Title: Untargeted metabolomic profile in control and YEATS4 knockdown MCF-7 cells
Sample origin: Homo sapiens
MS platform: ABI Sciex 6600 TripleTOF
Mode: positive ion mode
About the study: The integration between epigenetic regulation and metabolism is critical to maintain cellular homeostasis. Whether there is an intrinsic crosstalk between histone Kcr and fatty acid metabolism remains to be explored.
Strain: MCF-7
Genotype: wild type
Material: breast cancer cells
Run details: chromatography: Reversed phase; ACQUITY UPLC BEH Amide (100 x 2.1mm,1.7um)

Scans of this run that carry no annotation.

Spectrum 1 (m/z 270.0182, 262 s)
188.0129 / 100; 104.1095 / 90; 81.9969 / 77; 56.9663 / 50; 142.0043 / 40; 102.9569 / 38; 103.9275 / 27; 118.9505 / 22;
144.0194 / 21; 112.0073 / 18

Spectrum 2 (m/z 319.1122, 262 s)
188.0129 / 100; 102.9541 / 26; 56.9674 / 23; 142.0043 / 20; 82.0008 / 20; 206.0222 / 11; 115.9850 / 8; 118.9551 / 8;
144.0160 / 8; 170.0547 / 8

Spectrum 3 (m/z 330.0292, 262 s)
198.9828 / 100; 188.0129 / 72; 81.9982 / 23; 98.9777 / 15; 102.9569 / 15; 119.9212 / 15; 206.0242 / 15; 216.9597 / 15;
270.0182 / 15; 56.9674 / 8

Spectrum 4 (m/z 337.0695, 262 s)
188.0129 / 100; 102.9555 / 18; 81.9982 / 13; 141.9993 / 12; 56.9674 / 11; 118.9490 / 8; 206.0262 / 6; 112.0117 / 6;
144.0177 / 5; 103.9289 / 5

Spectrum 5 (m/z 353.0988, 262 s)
204.0421 / 100; 188.0129 / 84; 81.9969 / 31; 312.0780 / 20; 56.9663 / 15; 102.9555 / 12; 147.0150 / 12; 176.0463 / 12;
186.0352 / 12; 67.9826 / 9

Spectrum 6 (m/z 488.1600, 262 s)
488.1568 / 100; 188.0071 / 30; 339.0761 / 30; 346.0052 / 22; 348.0473 / 22; 323.0848 / 15; 428.0101 / 15; 102.9484 / 7;
116.0531 / 7; 186.0333 / 7

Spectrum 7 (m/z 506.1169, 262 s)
488.1630 / 100; 348.0027 / 60; 375.0754 / 40; 393.0256 / 40; 218.9224 / 20; 279.3511 / 20; 291.9630 / 20; 303.9584 / 20;
312.9301 / 20; 329.0280 / 20

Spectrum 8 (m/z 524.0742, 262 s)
524.0740 / 100; 506.1237 / 18; 384.0284 / 3; 522.4570 / 3; 189.9972 / 1; 224.7792 / 1; 339.2935 / 1; 345.9843 / 1;
375.0863 / 1; 392.9978 / 1

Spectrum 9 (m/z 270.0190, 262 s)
142.0060 / 100; 81.9995 / 97; 188.0091 / 89; 56.9652 / 45; 104.1081 / 35; 102.9555 / 34; 118.9505 / 22; 112.0102 / 19;
119.9581 / 17; 109.9951 / 14

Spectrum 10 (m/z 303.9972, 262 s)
188.0129 / 100; 202.9455 / 87; 56.9663 / 45; 81.9995 / 45; 142.0060 / 45; 154.9352 / 45; 69.0716 / 30; 102.9541 / 30;
113.0613 / 30; 118.9490 / 30

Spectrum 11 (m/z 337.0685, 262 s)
188.0129 / 100; 102.9541 / 17; 142.0026 / 17; 81.9995 / 14; 206.0242 / 12; 56.9674 / 7; 144.0177 / 7; 115.9865 / 5;
103.9260 / 4; 109.9936 / 3

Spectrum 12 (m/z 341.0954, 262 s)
214.9585 / 100; 188.0110 / 46; 196.9501 / 33; 258.9793 / 33; 98.9777 / 20; 167.0243 / 20; 60.9607 / 13; 85.9946 / 13;
102.9541 / 13; 107.9193 / 13

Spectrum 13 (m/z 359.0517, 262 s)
359.0557 / 100; 257.9761 / 34; 98.9791 / 17; 214.9646 / 17; 240.9927 / 17; 256.9861 / 17; 339.0916 / 17; 170.0566 / 11;
181.9596 / 11; 188.0110 / 11

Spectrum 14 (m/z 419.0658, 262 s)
359.0557 / 100; 401.1075 / 100; 71.0892 / 50; 188.0091 / 50; 256.9794 / 50; 260.9688 / 50; 288.0166 / 50; 357.0585 / 50;
49.0344 / 25; 56.0514 / 25

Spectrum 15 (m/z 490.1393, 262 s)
490.1399 / 100; 359.0504 / 30; 472.1898 / 30; 150.0603 / 20; 260.1159 / 20; 332.0429 / 20; 401.1075 / 20; 84.9047 / 10;
93.9783 / 10; 94.9330 / 10

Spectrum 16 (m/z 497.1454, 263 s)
497.1435 / 100; 256.9794 / 78; 393.0256 / 56; 435.0517 / 38; 357.0399 / 28; 414.9691 / 28; 338.9907 / 19; 345.9922 / 19;
348.0551 / 19; 375.0291 / 19

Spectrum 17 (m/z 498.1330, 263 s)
498.1279 / 100; 349.0811 / 27; 147.0865 / 18; 256.9681 / 18; 376.0177 / 18; 394.0404 / 18; 414.9577 / 18; 61.9965 / 9;
87.8908 / 9; 120.0890 / 9

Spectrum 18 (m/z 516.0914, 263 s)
516.0841 / 100; 414.9606 / 44; 256.9816 / 26; 172.0490 / 17; 250.8880 / 17; 456.1940 / 17; 480.2002 / 17; 498.1405 / 17;
63.0433 / 9; 110.9848 / 9

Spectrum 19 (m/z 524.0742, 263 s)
506.1268 / 100; 375.0808 / 47; 212.1694 / 23; 105.9227 / 12; 110.1351 / 12; 123.8856 / 12; 172.0472 / 12; 173.9882 / 12;
194.2045 / 12; 238.1063 / 12

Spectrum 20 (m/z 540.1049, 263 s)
540.1042 / 100; 524.0934 / 27; 150.0655 / 14; 291.9750 / 14; 454.9552 / 14; 41.0307 / 7; 148.1366 / 7; 152.9196 / 7;
177.9159 / 7; 178.2254 / 7

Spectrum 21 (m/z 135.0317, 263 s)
89.1216 / 100; 45.0571 / 80; 46.0759 / 80; 44.0524 / 60; 43.0572 / 40; 46.9770 / 40; 63.0098 / 40; 74.9777 / 40;
40.0304 / 20; 41.0217 / 20

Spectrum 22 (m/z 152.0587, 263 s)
63.0087 / 100; 56.0514 / 47; 61.0123 / 9; 74.0267 / 8; 89.0248 / 4; 106.0514 / 4; 84.0457 / 3; 102.0590 / 3

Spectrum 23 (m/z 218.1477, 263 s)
85.0316 / 100; 60.0828 / 3

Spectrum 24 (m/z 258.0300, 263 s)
85.0316 / 100; 98.9776 / 13

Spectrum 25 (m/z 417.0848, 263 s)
417.0844 / 100; 98.9790 / 48; 286.0378 / 26; 357.1300 / 21; 304.0048 / 15; 256.9837 / 10; 119.0608 / 5; 123.0236 / 5;
172.9515 / 5; 202.9373 / 5

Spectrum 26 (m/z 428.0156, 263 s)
346.0102 / 100; 270.0157 / 68; 428.0215 / 35; 150.0705 / 18; 256.9792 / 18; 286.0474 / 18; 303.9974 / 18; 387.1327 / 18;
417.0815 / 18; 104.0363 / 9

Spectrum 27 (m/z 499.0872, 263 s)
499.0910 / 100; 346.0076 / 41; 417.0872 / 24; 214.9583 / 16; 270.0181 / 16; 341.1052 / 16; 412.9387 / 16; 439.0354 / 16;
43.9918 / 8; 132.9394 / 8

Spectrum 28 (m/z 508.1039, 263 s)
359.0474 / 100; 417.0844 / 67; 490.1364 / 67; 499.0784 / 67; 134.9497 / 33; 172.0360 / 33; 214.9583 / 33; 325.1796 / 33;
343.0729 / 33; 346.0102 / 33

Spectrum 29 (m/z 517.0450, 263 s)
517.0452 / 100; 270.0204 / 74; 248.0378 / 37; 399.1507 / 37; 435.0397 / 37; 45.9158 / 18; 176.0648 / 18; 196.1815 / 18;
256.9680 / 18; 257.9827 / 18

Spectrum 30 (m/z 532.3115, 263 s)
532.3131 / 100; 245.1138 / 13; 143.0243 / 9; 175.1225 / 9; 271.1902 / 9; 330.0278 / 9; 383.1528 / 9; 401.1073 / 9;
402.2424 / 9; 472.1895 / 9

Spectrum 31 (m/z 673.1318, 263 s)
532.3099 / 100; 524.0801 / 75; 318.0847 / 50; 53.9307 / 25; 80.9149 / 25; 115.0378 / 25; 146.0333 / 25; 245.1006 / 25;
406.7478 / 25; 414.9689 / 25

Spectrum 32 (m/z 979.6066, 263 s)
979.5944 / 100; 138.1240 / 6; 164.0732 / 6; 192.0404 / 6; 207.8659 / 6; 228.8066 / 6; 236.9517 / 6; 328.9283 / 6;
345.7645 / 6; 372.4261 / 6

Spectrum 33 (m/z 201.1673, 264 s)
99.9826 / 100; 98.9804 / 95; 83.0501 / 50; 155.0558 / 31; 119.0716 / 26; 111.0084 / 21; 120.0828 / 21; 146.9518 / 21;
54.9875 / 10; 128.9656 / 10

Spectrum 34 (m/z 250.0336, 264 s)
98.9762 / 100; 81.9982 / 67; 102.9540 / 67; 144.0041 / 67; 188.0147 / 67; 190.0184 / 67; 56.0124 / 33; 56.9694 / 33;
58.9617 / 33; 83.0002 / 33

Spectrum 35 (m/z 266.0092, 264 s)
131.9447 / 100; 146.9518 / 100; 183.0055 / 100; 206.9167 / 100; 225.0172 / 100; 243.0236 / 100; 59.0491 / 50; 78.8800 / 50;
83.9774 / 50; 86.1015 / 50

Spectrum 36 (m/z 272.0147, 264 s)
98.9776 / 100; 99.9798 / 25; 86.0989 / 15; 190.0048 / 15; 56.9673 / 10; 81.9994 / 10; 104.9529 / 10; 143.9991 / 10;
154.0285 / 10; 168.0957 / 10

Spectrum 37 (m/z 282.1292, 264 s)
98.9776 / 100; 150.0826 / 66; 240.9969 / 31; 75.0264 / 6; 98.0639 / 6; 134.0582 / 6; 188.0147 / 6; 199.9811 / 6;
259.0040 / 6; 58.0672 / 3

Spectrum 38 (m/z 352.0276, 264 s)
194.0301 / 100; 98.9790 / 31; 270.0620 / 31; 346.0128 / 31; 86.1015 / 15; 147.1512 / 15; 150.0895 / 15; 179.0461 / 15;
184.1499 / 15; 191.9684 / 15

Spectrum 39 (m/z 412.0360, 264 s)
286.0331 / 100; 254.0453 / 20; 268.0219 / 20; 304.0489 / 20; 270.0135 / 16; 330.0636 / 12; 361.1543 / 12; 142.0377 / 8;
194.0262 / 8; 291.1637 / 8

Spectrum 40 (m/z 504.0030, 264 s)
346.0050 / 100; 504.0040 / 43; 443.9846 / 22; 256.9724 / 17; 214.9604 / 11; 304.9219 / 11; 312.9498 / 11; 362.0388 / 11;
364.0203 / 11; 373.0692 / 11

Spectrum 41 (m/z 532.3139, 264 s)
532.3163 / 100; 143.0209 / 12; 472.1895 / 9; 175.1300 / 5; 358.1878 / 5; 105.0061 / 4; 158.0910 / 4; 164.0012 / 4;
245.1072 / 4; 271.1994 / 4

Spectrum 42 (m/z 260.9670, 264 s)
98.9803 / 100; 102.9710 / 29; 87.1006 / 14; 99.9839 / 14; 101.0138 / 14; 69.9584 / 7; 86.1014 / 7; 113.0282 / 7;
120.0857 / 7; 124.0810 / 7

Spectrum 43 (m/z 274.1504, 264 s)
98.9775 / 100; 44.0505 / 48; 86.0610 / 36; 168.0955 / 36; 188.0145 / 36; 214.0956 / 36; 56.9683 / 24; 84.0456 / 24;
102.9739 / 24; 115.0890 / 24

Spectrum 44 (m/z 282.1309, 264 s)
150.0824 / 100; 98.9789 / 50; 240.9922 / 21

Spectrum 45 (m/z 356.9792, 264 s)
256.9699 / 100; 98.9775 / 90; 214.9581 / 77; 182.9977 / 42; 257.9802 / 42; 296.9568 / 42; 337.1296 / 42; 112.9939 / 28;
132.1093 / 28; 163.9884 / 28

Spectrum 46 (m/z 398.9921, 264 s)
256.9744 / 100; 286.0351 / 40; 98.9761 / 15; 214.9601 / 15; 229.0487 / 15; 274.9847 / 11; 341.0892 / 11; 71.0867 / 7;
169.1046 / 7; 180.9824 / 7

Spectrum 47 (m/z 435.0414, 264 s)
256.9586 / 100; 359.0044 / 100; 399.1362 / 100; 417.1355 / 100; 218.1471 / 67; 246.0032 / 67; 280.1215 / 67; 288.1497 / 67;
303.9971 / 67; 304.1392 / 67

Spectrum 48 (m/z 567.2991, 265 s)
462.2465 / 100; 567.3076 / 100; 228.1478 / 80; 434.2598 / 80; 507.1191 / 80; 299.1818 / 60; 349.1671 / 60; 86.0975 / 40;
136.0784 / 40; 207.1247 / 40

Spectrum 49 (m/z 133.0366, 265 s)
87.1019 / 100; 70.0749 / 67; 61.0144 / 66; 44.0505 / 49; 44.9806 / 33; 41.0406 / 23; 58.9961 / 23; 57.0574 / 18;
71.0014 / 18; 72.0080 / 18

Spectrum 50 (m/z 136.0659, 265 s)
119.0377 / 100; 136.0636 / 35; 92.0278 / 27; 109.0154 / 11; 45.0561 / 7; 46.9769 / 7; 65.0439 / 7; 67.0322 / 7;
87.1019 / 7; 91.0543 / 7

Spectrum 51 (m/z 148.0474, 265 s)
74.0061 / 100; 88.0224 / 24; 46.9953 / 22; 60.0816 / 9; 102.0050 / 9; 44.9806 / 7; 148.0491 / 7; 56.0503 / 4;
67.0334 / 4; 84.0816 / 4

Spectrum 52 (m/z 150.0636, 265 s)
61.0122 / 100; 56.0513 / 65; 74.0242 / 6; 87.0284 / 6

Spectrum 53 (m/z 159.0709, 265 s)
98.9775 / 100; 54.9864 / 31; 56.0492 / 29; 61.0122 / 26; 115.0558 / 12; 117.0634 / 12; 71.9531 / 9; 132.0834 / 9;
130.0706 / 5; 142.0727 / 4

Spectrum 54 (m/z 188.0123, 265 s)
118.0645 / 100; 143.0779 / 47; 81.9981 / 43; 103.9273 / 40; 56.9662 / 34; 72.0819 / 34; 98.9761 / 27; 100.0753 / 27;
146.0688 / 27; 71.9519 / 21

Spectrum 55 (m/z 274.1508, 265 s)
98.9761 / 100; 44.0505 / 99; 142.0677 / 39; 168.0900 / 39; 86.0975 / 31; 124.0528 / 31; 214.0976 / 31; 83.0014 / 23;
112.0071 / 16; 114.0585 / 16

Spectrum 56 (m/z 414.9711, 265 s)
256.9721 / 100; 274.9847 / 8; 314.0742 / 8; 98.9761 / 5; 214.9601 / 5; 228.0544 / 5; 269.0487 / 5; 270.0639 / 5;
277.2125 / 5

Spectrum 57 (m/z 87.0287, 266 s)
70.9943 / 100; 44.0542 / 50; 56.0523 / 50; 57.0479 / 50; 42.0442 / 43; 42.9742 / 43; 44.9863 / 43; 47.0328 / 43;
48.0171 / 43; 58.0629 / 43

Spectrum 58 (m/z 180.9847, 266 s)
98.9789 / 100; 54.9863 / 7

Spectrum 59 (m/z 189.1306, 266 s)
98.9775 / 100; 86.0988 / 38; 72.0831 / 12; 70.0666 / 10; 71.9519 / 8; 44.0495 / 7; 54.9874 / 6; 106.9708 / 4;
118.0645 / 4

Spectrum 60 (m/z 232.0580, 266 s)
85.0289 / 100; 112.0294 / 17; 126.0423 / 14; 139.0238 / 14; 61.0100 / 10; 83.0026 / 10; 57.0341 / 7; 60.0816 / 7;
72.0819 / 7; 86.0988 / 7

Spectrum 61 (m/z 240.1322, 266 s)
98.9789 / 100; 178.0862 / 61; 222.1171 / 61; 240.1312 / 46; 104.0562 / 31; 118.0675 / 31; 138.0445 / 31; 157.9724 / 31;
160.0742 / 31; 180.9766 / 31

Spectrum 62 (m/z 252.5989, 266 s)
56.9651 / 100; 170.0526 / 60; 83.9786 / 40; 98.9831 / 40; 103.9258 / 40; 171.0547 / 40; 67.9825 / 20; 79.9582 / 20;
81.9980 / 20; 86.0935 / 20

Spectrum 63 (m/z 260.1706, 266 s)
98.9775 / 100

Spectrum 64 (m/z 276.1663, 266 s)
98.9747 / 100; 86.0975 / 92; 173.1324 / 50; 60.0457 / 35; 85.0302 / 18; 100.9742 / 18; 168.0936 / 18; 170.0892 / 18;
199.9828 / 18; 56.9640 / 9

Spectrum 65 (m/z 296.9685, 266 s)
214.9580 / 100; 196.9537 / 64; 98.9775 / 32; 154.9436 / 32; 86.0988 / 21; 67.0552 / 11; 116.9858 / 11; 138.9658 / 11;
140.0414 / 11; 172.9549 / 11

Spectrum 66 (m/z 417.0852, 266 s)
417.0837 / 100; 214.9601 / 25; 256.9743 / 25; 268.0284 / 25; 357.1268 / 25; 111.0527 / 12; 170.0965 / 12; 196.9537 / 12;
198.8952 / 12; 228.0459 / 12

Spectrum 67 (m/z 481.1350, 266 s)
481.1420 / 100; 399.1220 / 98; 256.9743 / 61; 398.9873 / 46; 417.1411 / 46; 180.9010 / 31; 252.0642 / 31; 328.0415 / 31;
419.0607 / 31; 49.9588 / 15

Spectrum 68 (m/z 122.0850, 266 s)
57.0362 / 100; 56.0523 / 80; 41.0415 / 40; 74.0653 / 20; 42.9171 / 17; 44.0150 / 17; 45.0230 / 17; 45.9977 / 17;
53.0415 / 17; 53.9275 / 17

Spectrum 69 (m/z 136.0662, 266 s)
119.0392 / 100; 136.0636 / 46; 92.0265 / 19; 94.0435 / 12; 109.0139 / 9; 44.0505 / 6; 65.0405 / 6; 67.0310 / 6;
91.0583 / 6; 43.0286 / 3

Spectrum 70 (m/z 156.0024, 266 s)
83.0603 / 100; 110.0774 / 80; 72.9399 / 64; 93.0458 / 64; 56.0481 / 48; 56.9662 / 48; 67.9813 / 48; 82.0540 / 48;
119.0760 / 48; 70.9588 / 32

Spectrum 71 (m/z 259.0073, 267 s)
98.9775 / 100; 85.0315 / 12; 99.9839 / 12; 100.9714 / 12; 140.0381 / 12; 154.9366 / 12; 172.9512 / 12; 54.9832 / 6;
81.9929 / 6; 103.9788 / 6

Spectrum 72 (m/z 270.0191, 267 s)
56.9662 / 100; 81.9980 / 95; 102.9553 / 89; 142.0023 / 53; 188.0125 / 53; 98.9775 / 43; 144.0124 / 43; 109.9978 / 32;
118.9549 / 32; 71.9519 / 21

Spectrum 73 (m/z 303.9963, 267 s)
136.0652 / 100; 202.9450 / 100; 104.9945 / 67; 113.0596 / 67; 156.0108 / 67; 173.0695 / 67; 259.0195 / 67; 286.0659 / 67;
56.9630 / 33; 82.0006 / 33

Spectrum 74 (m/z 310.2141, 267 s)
170.0544 / 100; 180.0759 / 100; 214.9621 / 75; 57.0712 / 50; 98.9761 / 50; 136.0767 / 50; 184.0047 / 50; 198.0795 / 50;
202.0231 / 50; 228.0204 / 50

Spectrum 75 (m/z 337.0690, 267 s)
182.0862 / 100; 188.0087 / 64; 154.0981 / 48; 102.9524 / 32; 110.9772 / 32; 170.0544 / 32; 250.0890 / 32; 69.0714 / 16;
72.9412 / 16; 78.9872 / 16

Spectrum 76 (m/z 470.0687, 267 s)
256.9698 / 100; 328.0517 / 38; 98.9803 / 16; 410.0673 / 16; 214.9539 / 10; 252.0687 / 10; 296.9616 / 10; 346.0594 / 10;
256.1932 / 5; 261.9841 / 5

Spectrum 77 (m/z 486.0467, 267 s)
328.0491 / 100; 256.9811 / 18; 312.9344 / 18; 330.9445 / 18; 426.0228 / 18; 146.9976 / 9; 150.0669 / 9; 185.0356 / 9;
195.0432 / 9; 214.9559 / 9

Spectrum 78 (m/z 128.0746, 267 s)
70.0655 / 100; 41.0406 / 50; 86.0571 / 50; 40.9155 / 43; 43.0618 / 43; 43.9992 / 43; 51.0584 / 43; 54.9062 / 43;
55.0573 / 43; 60.9596 / 43

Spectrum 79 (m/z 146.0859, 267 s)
86.0623 / 100; 69.0341 / 9; 87.0455 / 7; 43.0175 / 7; 45.0353 / 5; 44.0132 / 3

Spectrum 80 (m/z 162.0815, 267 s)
84.0456 / 100; 56.0513 / 28; 41.0388 / 6; 86.0636 / 3

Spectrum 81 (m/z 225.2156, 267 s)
82.9988 / 100; 101.0096 / 43; 111.0083 / 33; 124.0294 / 22; 101.9511 / 15; 96.0852 / 11; 98.9775 / 9; 56.9662 / 5;
60.0805 / 5; 84.9952 / 5

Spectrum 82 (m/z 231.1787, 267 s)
185.1734 / 100; 98.9775 / 90; 101.0082 / 33; 231.1807 / 33; 56.9651 / 22; 58.0651 / 22; 99.9826 / 22; 225.0992 / 22;
54.9864 / 11; 57.0723 / 11

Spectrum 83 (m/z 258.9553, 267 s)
98.9775 / 100; 85.0315 / 31; 99.9811 / 31; 100.9856 / 31; 196.9538 / 31; 54.9874 / 10; 55.9893 / 10; 56.9694 / 10;
86.1053 / 10; 113.0776 / 10

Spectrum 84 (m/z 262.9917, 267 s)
86.0975 / 100; 98.9775 / 75; 104.9945 / 75; 82.9963 / 50; 83.9825 / 50; 143.0242 / 50; 214.9602 / 50; 256.9722 / 50;
74.0581 / 25; 100.9672 / 25

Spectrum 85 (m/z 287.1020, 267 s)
112.0116 / 100; 141.9974 / 100; 154.9384 / 100; 98.9761 / 67; 124.0106 / 67; 156.0003 / 67; 173.0807 / 67; 187.0369 / 67;
188.0165 / 67; 194.0456 / 67

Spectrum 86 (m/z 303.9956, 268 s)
130.9392 / 100; 202.9512 / 100; 40.9830 / 67; 98.9775 / 67; 104.9960 / 67; 111.1209 / 67; 211.9522 / 67; 218.9408 / 67;
226.9882 / 67; 259.0264 / 67

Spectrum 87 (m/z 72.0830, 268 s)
42.0378 / 100; 53.0252 / 50; 72.0867 / 50; 40.9218 / 43; 41.0307 / 43; 46.9192 / 43; 47.5363 / 43; 49.0914 / 43;
49.8655 / 43; 50.1776 / 43

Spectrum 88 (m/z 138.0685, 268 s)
92.0508 / 100; 94.0694 / 70; 65.0394 / 42; 53.0364 / 28; 78.0371 / 28; 67.0357 / 14; 77.0385 / 14; 79.0335 / 14;
80.0387 / 14; 93.0486 / 14

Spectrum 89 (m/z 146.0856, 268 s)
86.0623 / 100; 69.0352 / 8; 45.0353 / 7; 43.0185 / 5; 87.0442 / 4

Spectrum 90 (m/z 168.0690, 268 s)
120.0873 / 100; 122.0884 / 100; 86.0636 / 86; 112.9999 / 52; 93.0703 / 34; 103.0552 / 34; 104.0620 / 34; 105.0622 / 34;
121.0951 / 34; 150.0584 / 34

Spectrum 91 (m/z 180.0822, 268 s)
56.9630 / 100; 96.0563 / 40; 45.0391 / 20; 55.0510 / 20; 57.0681 / 20; 89.0645 / 20; 97.9929 / 20; 120.0857 / 20;
121.0935 / 20; 138.0760 / 20

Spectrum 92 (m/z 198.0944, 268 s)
96.0576 / 100; 138.0710 / 93; 98.9775 / 85; 110.0745 / 16; 156.0829 / 5

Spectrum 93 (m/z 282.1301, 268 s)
150.0807 / 100; 98.9775 / 77; 96.0576 / 31; 138.0677 / 30; 240.9923 / 13; 124.0106 / 10; 110.0716 / 7; 199.9830 / 7;
120.0596 / 5; 140.0082 / 5

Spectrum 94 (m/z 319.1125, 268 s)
188.0126 / 100; 98.9803 / 83; 81.9968 / 47; 102.9539 / 47; 150.0894 / 31; 206.0239 / 31; 214.9602 / 31; 56.9853 / 16;
86.1014 / 16; 112.0131 / 16

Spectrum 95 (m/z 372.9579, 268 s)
244.0256 / 100; 256.9790 / 55; 98.9831 / 41; 214.9684 / 41; 226.0110 / 41; 312.9321 / 41; 196.9498 / 27; 270.0594 / 27;
270.9193 / 27; 311.0356 / 27

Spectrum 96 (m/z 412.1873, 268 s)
286.0352 / 100; 182.0863 / 26; 330.0556 / 19; 334.1508 / 19; 136.0768 / 13; 165.0538 / 13; 254.0406 / 13; 268.0286 / 13;
329.0453 / 13; 42.0415 / 6

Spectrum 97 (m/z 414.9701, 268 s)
256.9722 / 100; 270.0617 / 10; 312.0700 / 8; 169.1339 / 6; 274.9871 / 6; 286.0400 / 6; 314.0593 / 6; 70.0666 / 4;
98.9789 / 4; 197.1333 / 4

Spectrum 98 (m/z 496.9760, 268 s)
256.9767 / 100; 414.9656 / 56; 338.9773 / 28; 274.9825 / 21; 370.8761 / 14; 92.9225 / 7; 119.0301 / 7; 180.9881 / 7;
296.9594 / 7; 313.0589 / 7

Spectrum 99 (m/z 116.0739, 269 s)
70.0655 / 100; 56.0524 / 40; 44.0356 / 20; 68.0498 / 20; 71.0655 / 20; 94.8590 / 20; 44.9930 / 17; 46.9972 / 17;
50.0622 / 17; 54.8979 / 17

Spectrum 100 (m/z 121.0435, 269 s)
104.0564 / 100; 78.0472 / 56; 41.0415 / 38; 60.0828 / 38; 77.0398 / 38; 92.0590 / 38; 93.0419 / 38; 43.0600 / 19;
53.0386 / 19; 59.0686 / 19

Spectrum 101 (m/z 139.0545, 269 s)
93.0473 / 100; 56.9652 / 33; 121.0426 / 29; 66.0373 / 20; 95.0604 / 10; 68.0522 / 10; 97.0382 / 5; 41.0388 / 3;
69.0482 / 3; 70.0291 / 3

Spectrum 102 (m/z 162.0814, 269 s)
84.0457 / 100; 56.0503 / 30; 41.0388 / 5; 116.0727 / 4

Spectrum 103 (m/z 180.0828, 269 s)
56.9663 / 100; 96.0550 / 44; 138.0679 / 27; 45.0354 / 13; 97.9972 / 13; 55.0573 / 7; 60.0599 / 7; 63.9931 / 7;
70.0408 / 7; 89.0606 / 7

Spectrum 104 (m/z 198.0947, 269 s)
138.0712 / 100; 96.0577 / 95; 98.9762 / 17; 110.0732 / 6; 156.0795 / 4

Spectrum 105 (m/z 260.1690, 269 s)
98.9776 / 100; 138.0695 / 23; 96.0577 / 21; 86.0976 / 7; 130.0531 / 7; 84.0457 / 3

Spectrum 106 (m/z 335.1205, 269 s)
289.1075 / 100; 128.0559 / 99; 204.0380 / 67; 160.0461 / 37; 98.9804 / 32; 176.0780 / 28; 91.0572 / 23; 100.0403 / 23;
147.0132 / 17; 154.9386 / 17

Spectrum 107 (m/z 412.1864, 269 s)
286.0332 / 100; 335.1179 / 26; 268.0243 / 15; 169.0647 / 10; 176.0891 / 10; 204.0400 / 10; 269.1252 / 10; 310.1048 / 10;
329.0406 / 10; 333.1757 / 10

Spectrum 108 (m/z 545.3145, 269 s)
258.1183 / 100; 286.0356 / 60; 329.1910 / 60; 357.1938 / 60; 504.0010 / 60; 113.0702 / 40; 240.1055 / 40; 428.2252 / 40;
61.8926 / 20; 72.0844 / 20

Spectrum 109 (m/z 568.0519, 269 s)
486.0413 / 100; 410.0623 / 80; 328.0522 / 40; 393.0255 / 40; 94.0069 / 20; 139.0953 / 20; 144.8131 / 20; 258.1318 / 20;
265.2246 / 20; 285.7623 / 20

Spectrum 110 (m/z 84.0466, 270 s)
42.0351 / 100; 41.0397 / 67; 43.0204 / 67; 56.0545 / 67; 84.0496 / 67; 41.9159 / 29; 43.9154 / 29; 44.9440 / 29;
45.9263 / 29; 48.9213 / 29

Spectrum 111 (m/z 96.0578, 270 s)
42.0361 / 100; 41.0397 / 86; 43.0314 / 86; 43.9229 / 86; 44.9741 / 86; 48.0094 / 86; 48.9695 / 86; 53.9988 / 86;
55.0406 / 86; 56.0503 / 86

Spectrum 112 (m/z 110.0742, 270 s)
82.0542 / 100; 93.0487 / 100; 40.9255 / 86; 45.9149 / 86; 52.0180 / 86; 53.0140 / 86; 53.9751 / 86; 55.0281 / 86;
56.0524 / 86; 58.0094 / 86

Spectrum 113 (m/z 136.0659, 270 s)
119.0379 / 100; 136.0655 / 41; 92.0266 / 23; 94.0450 / 12; 67.0300 / 9; 65.0157 / 6; 77.0139 / 6; 91.0531 / 6

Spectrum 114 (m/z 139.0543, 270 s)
93.0460 / 100; 56.9663 / 48; 121.0426 / 29; 66.0350 / 24; 95.0645 / 8; 68.0510 / 6; 54.0360 / 4; 67.0415 / 4;
81.0427 / 4; 92.0253 / 4

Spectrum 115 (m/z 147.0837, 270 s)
84.0831 / 100; 64.9296 / 23; 56.0503 / 14; 93.0460 / 14; 72.0832 / 9; 84.9086 / 9; 102.9327 / 9; 43.0157 / 5;
45.0354 / 5; 52.9823 / 5

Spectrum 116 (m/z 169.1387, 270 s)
134.0615 / 100; 96.0453 / 62; 57.0703 / 30; 109.0802 / 30; 98.0500 / 20; 106.0688 / 20; 152.0778 / 20; 54.9375 / 10;
55.9809 / 10; 68.0533 / 10

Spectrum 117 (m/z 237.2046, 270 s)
125.0741 / 100; 108.0493 / 22; 81.0440 / 15; 94.0668 / 15; 86.1093 / 7; 91.0625 / 7; 98.9804 / 7; 107.0669 / 7;
109.0669 / 7; 112.9208 / 7

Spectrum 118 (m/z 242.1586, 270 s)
98.9776 / 100; 99.9827 / 20; 83.0015 / 5; 141.0463 / 5; 54.9864 / 4
